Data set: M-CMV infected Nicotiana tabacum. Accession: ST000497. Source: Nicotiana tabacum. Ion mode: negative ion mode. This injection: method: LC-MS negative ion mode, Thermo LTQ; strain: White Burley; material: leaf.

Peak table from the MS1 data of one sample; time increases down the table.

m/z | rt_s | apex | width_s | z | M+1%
314.3 | 259 | 5.3e2 | 5 | - | -
539.3 | 259 | 5.2e2 | 7 | - | -
324.3 | 259 | 1.2e3 | 4 | - | -
278.6 | 259 | 8.3e2 | 3 | - | -
559.6 | 259 | 5.4e2 | 3 | - | -
320.6 | 259 | 5.2e2 | 6 | - | -
178.4 | 260 | 2.0e3 | 4 | - | -
715.0 | 260 | 8.3e2 | 3 | - | -
630.9 | 260 | 6.2e2 | 2 | - | -
146.0 | 260 | 4.2e3 | 13 | - | -
804.5 | 260 | 1.3e3 | 6 | - | -
419.1 | 260 | 6.3e2 | 13 | - | -
643.3 | 260 | 6.0e2 | 3 | - | -
870.4 | 260 | 5.3e2 | 4 | - | -
383.0 | 261 | 3.1e3 | 2 | 1 | 29
373.3 | 261 | 1.5e3 | 3 | 1 | 31
471.1 | 261 | 1.4e3 | 3 | - | -
282.5 | 261 | 1.1e3 | 5 | - | -
513.4 | 261 | 9.5e2 | 2 | - | -
465.6 | 261 | 6.1e2 | 6 | - | -
680.9 | 261 | 6.1e2 | 3 | - | -
470.3 | 261 | 5.8e2 | 8 | - | -
594.4 | 261 | 5.4e2 | 6 | - | -
353.3 | 261 | 1.8e3 | 2 | - | -
221.1 | 261 | 1.4e3 | 2 | - | -
370.9 | 261 | 9.4e2 | 8 | - | -
470.7 | 261 | 8.0e2 | 6 | - | -
465.2 | 261 | 6.8e2 | 2 | - | -
868.2 | 261 | 6.4e2 | 4 | - | -
430.5 | 261 | 5.9e2 | 4 | - | -
486.4 | 261 | 5.7e2 | 8 | - | -
238.4 | 261 | 5.4e2 | 5 | - | -
820.7 | 261 | 5.4e2 | 3 | - | -
701.5 | 261 | 5.4e2 | 4 | - | -
236.3 | 262 | 2.2e3 | 2 | - | -
445.3 | 262 | 1.0e3 | 3 | - | -
314.7 | 262 | 8.5e2 | 4 | - | -
378.8 | 262 | 7.5e2 | 2 | - | -
237.2 | 262 | 9.3e2 | 2 | - | -
222.2 | 262 | 6.7e2 | 11 | - | -
607.1 | 262 | 6.3e2 | 13 | - | -
665.8 | 262 | 6.2e2 | 4 | - | -
230.0 | 262 | 6.0e2 | 13 | - | -
759.6 | 262 | 5.7e2 | 3 | - | -
440.3 | 262 | 5.4e2 | 4 | - | -
270.4 | 262 | 5.2e2 | 4 | - | -
835.4 | 263 | 1.7e3 | 3 | - | -
577.4 | 263 | 7.1e2 | 10 | - | -
860.1 | 263 | 6.4e2 | 9 | - | -
640.7 | 263 | 5.7e2 | 3 | - | -
448.3 | 263 | 5.2e2 | 5 | - | -
434.9 | 263 | 1.7e3 | 5 | - | -
399.4 | 263 | 1.1e3 | 2 | - | -
831.1 | 263 | 9.1e2 | 5 | - | -
428.6 | 263 | 8.5e2 | 2 | - | -
747.5 | 263 | 5.3e2 | 9 | - | -
532.5 | 264 | 4.5e3 | 2 | 1 | 37
367.2 | 264 | 4.4e3 | 2 | 1 | 25
703.5 | 264 | 2.1e3 | 2 | 1 | 60
719.3 | 264 | 1.1e3 | 3 | - | -
429.1 | 264 | 6.0e2 | 17 | - | -
860.6 | 264 | 5.4e2 | 4 | - | -
392.1 | 264 | 1.7e3 | 2 | - | -
697.3 | 264 | 1.1e3 | 3 | 1 | 45
741.4 | 264 | 9.4e2 | 2 | 1 | 43
667.5 | 264 | 8.5e2 | 2 | - | -
809.3 | 264 | 7.9e2 | 5 | - | -
739.0 | 264 | 7.6e2 | 4 | - | -
447.4 | 264 | 5.4e2 | 4 | - | -
671.5 | 264 | 2.9e3 | 2 | 1 | 46
669.4 | 264 | 2.0e3 | 2 | 1 | 43
435.1 | 264 | 1.5e3 | 4 | - | -
521.4 | 264 | 1.5e3 | 6 | - | -
86.2 | 264 | 1.5e3 | 5 | - | -
535.3 | 264 | 9.1e2 | 2 | - | -
409.3 | 264 | 8.6e2 | 4 | - | -
516.2 | 264 | 6.2e2 | 4 | - | -
514.4 | 264 | 6.2e2 | 8 | - | -
624.7 | 264 | 5.2e2 | 2 | - | -
847.3 | 265 | 2.1e3 | 2 | 1 | 43
825.3 | 265 | 2.1e3 | 2 | 1 | 50
401.1 | 265 | 1.4e3 | 3 | - | -
220.6 | 265 | 1.5e3 | 2 | - | -
869.5 | 265 | 8.9e2 | 2 | - | -
891.3 | 265 | 5.6e2 | 2 | - | -
536.4 | 265 | 5.4e2 | 3 | - | -
639.5 | 266 | 5.6e2 | 3 | - | -
954.7 | 266 | 5.6e2 | 3 | - | -
390.2 | 266 | 2.5e3 | 4 | 1 | 38
309.3 | 266 | 2.0e3 | 2 | 1 | 18
206.9 | 266 | 1.8e3 | 21 | - | -
715.1 | 266 | 1.3e3 | 2 | 1 | 56
645.3 | 266 | 8.9e2 | 3 | - | -
301.2 | 266 | 8.0e2 | 3 | - | -
350.6 | 266 | 6.7e2 | 5 | - | -
537.4 | 266 | 5.5e2 | 10 | - | -
563.3 | 266 | 5.3e2 | 10 | - | -
362.3 | 267 | 4.0e3 | 2 | 1 | 32
569.0 | 267 | 1.2e3 | 2 | - | -
619.3 | 267 | 9.3e2 | 2 | - | -
437.1 | 267 | 7.5e2 | 4 | - | -
961.0 | 267 | 7.2e2 | 2 | - | -
509.1 | 267 | 5.9e2 | 8 | - | -
474.4 | 267 | 5.3e2 | 6 | - | -
305.2 | 267 | 2.9e3 | 3 | 1 | 20
659.2 | 267 | 2.3e3 | 3 | - | -
531.2 | 267 | 2.2e3 | 3 | - | -
365.1 | 267 | 1.6e3 | 2 | 1 | 38
352.5 | 267 | 1.2e3 | 3 | - | -
394.7 | 267 | 1.1e3 | 2 | - | -
681.5 | 267 | 9.9e2 | 2 | - | -
457.0 | 267 | 9.3e2 | 5 | - | -
517.4 | 267 | 7.5e2 | 13 | - | -
475.4 | 267 | 6.4e2 | 4 | - | -
507.1 | 267 | 5.7e2 | 15 | - | -
532.4 | 268 | 4.2e3 | 2 | 1 | 48
554.5 | 268 | 6.1e2 | 4 | - | -
724.6 | 268 | 6.0e2 | 6 | - | -
436.8 | 268 | 5.8e2 | 5 | - | -
941.1 | 268 | 5.2e2 | 4 | 1 | 66
398.6 | 268 | 5.2e2 | 8 | - | -
510.4 | 268 | 5.1e2 | 6 | 1 | 50
725.4 | 268 | 1.3e3 | 7 | - | -
846.2 | 268 | 1.2e3 | 13 | - | -
519.3 | 268 | 8.6e2 | 6 | - | -
489.4 | 268 | 6.2e2 | 2 | - | -
397.1 | 269 | 6.4e2 | 8 | - | -
220.1 | 269 | 5.6e2 | 6 | - | -
287.0 | 269 | 9.7e2 | 17 | - | -
370.8 | 269 | 9.3e2 | 3 | - | -
389.1 | 269 | 7.1e2 | 11 | - | -
476.9 | 269 | 6.4e2 | 5 | - | -
494.5 | 269 | 5.8e2 | 5 | - | -
432.6 | 269 | 5.7e2 | 3 | - | -
498.6 | 269 | 5.6e2 | 5 | - | -
493.3 | 269 | 5.4e2 | 5 | - | -
478.3 | 269 | 5.2e2 | 5 | - | -
82.5 | 270 | 1.4e3 | 6 | - | -
339.2 | 270 | 7.2e2 | 4 | - | -
392.7 | 270 | 7.1e2 | 4 | - | -
477.4 | 270 | 6.8e2 | 6 | - | -
577.4 | 270 | 6.4e2 | 3 | - | -
558.2 | 270 | 6.0e2 | 3 | - | -
455.1 | 270 | 5.7e2 | 4 | - | -
802.5 | 270 | 5.4e2 | 1 | - | -
851.5 | 270 | 1.8e3 | 1 | 1 | 37
328.4 | 270 | 1.5e3 | 3 | - | -
465.3 | 270 | 1.1e3 | 3 | - | -
310.3 | 270 | 6.2e2 | 2 | - | -
372.3 | 271 | 7.6e2 | 4 | - | -
252.2 | 271 | 7.4e2 | 3 | - | -
478.7 | 271 | 7.2e2 | 4 | - | -
280.3 | 271 | 7.0e2 | 4 | - | -
481.0 | 271 | 5.7e2 | 4 | - | -
487.1 | 271 | 5.3e2 | 5 | - | -
582.9 | 271 | 5.2e2 | 4 | - | -
409.3 | 271 | 2.4e3 | 2 | 1 | 41
537.0 | 271 | 9.5e2 | 4 | - | -
334.9 | 271 | 8.0e2 | 5 | - | -
726.5 | 271 | 7.8e2 | 13 | - | -
622.4 | 271 | 7.5e2 | 3 | 1 | 50
859.1 | 271 | 6.3e2 | 3 | - | -
375.4 | 271 | 6.1e2 | 4 | - | -
672.5 | 271 | 5.8e2 | 8 | - | -
333.3 | 272 | 1.4e3 | 3 | - | -
395.0 | 272 | 1.4e3 | 7 | 1 | 28
993.6 | 272 | 1.2e3 | 2 | 1 | 65
417.1 | 272 | 1.1e3 | 3 | - | -
373.1 | 272 | 1.0e3 | 17 | - | -
347.1 | 272 | 1.0e3 | 3 | - | -
643.3 | 272 | 8.9e2 | 5 | - | -
319.5 | 272 | 7.4e2 | 15 | - | -
309.3 | 272 | 3.0e3 | 4 | - | -
348.4 | 272 | 7.3e2 | 12 | - | -
337.0 | 272 | 6.2e2 | 7 | - | -
667.2 | 272 | 5.5e2 | 7 | - | -
532.2 | 272 | 5.3e2 | 7 | - | -
307.3 | 273 | 3.6e3 | 3 | - | -
250.3 | 273 | 2.1e3 | 5 | - | -
519.4 | 273 | 1.4e3 | 6 | 1 | 40
473.0 | 273 | 9.1e2 | 2 | 1 | 48
359.1 | 273 | 6.8e2 | 4 | - | -
323.3 | 273 | 2.0e3 | 2 | - | -
349.2 | 273 | 1.1e3 | 4 | - | -
321.3 | 273 | 9.5e2 | 5 | - | -
405.3 | 273 | 5.2e2 | 3 | - | -
524.8 | 273 | 5.2e2 | 8 | - | -
522.9 | 274 | 1.3e3 | 2 | 1 | 38
272.7 | 274 | 1.2e3 | 10 | - | -
350.3 | 274 | 7.6e2 | 4 | - | -
399.3 | 274 | 6.8e2 | 3 | - | -
286.5 | 274 | 6.2e2 | 12 | - | -
357.5 | 274 | 5.2e2 | 3 | - | -
609.2 | 274 | 5.4e2 | 3 | - | -
264.5 | 275 | 1.6e3 | 5 | - | -
305.0 | 275 | 7.9e2 | 5 | - | -
368.2 | 275 | 6.0e2 | 4 | - | -
364.2 | 275 | 5.6e2 | 6 | - | -
385.2 | 275 | 1.1e3 | 2 | - | -
363.2 | 275 | 8.9e2 | 6 | - | -
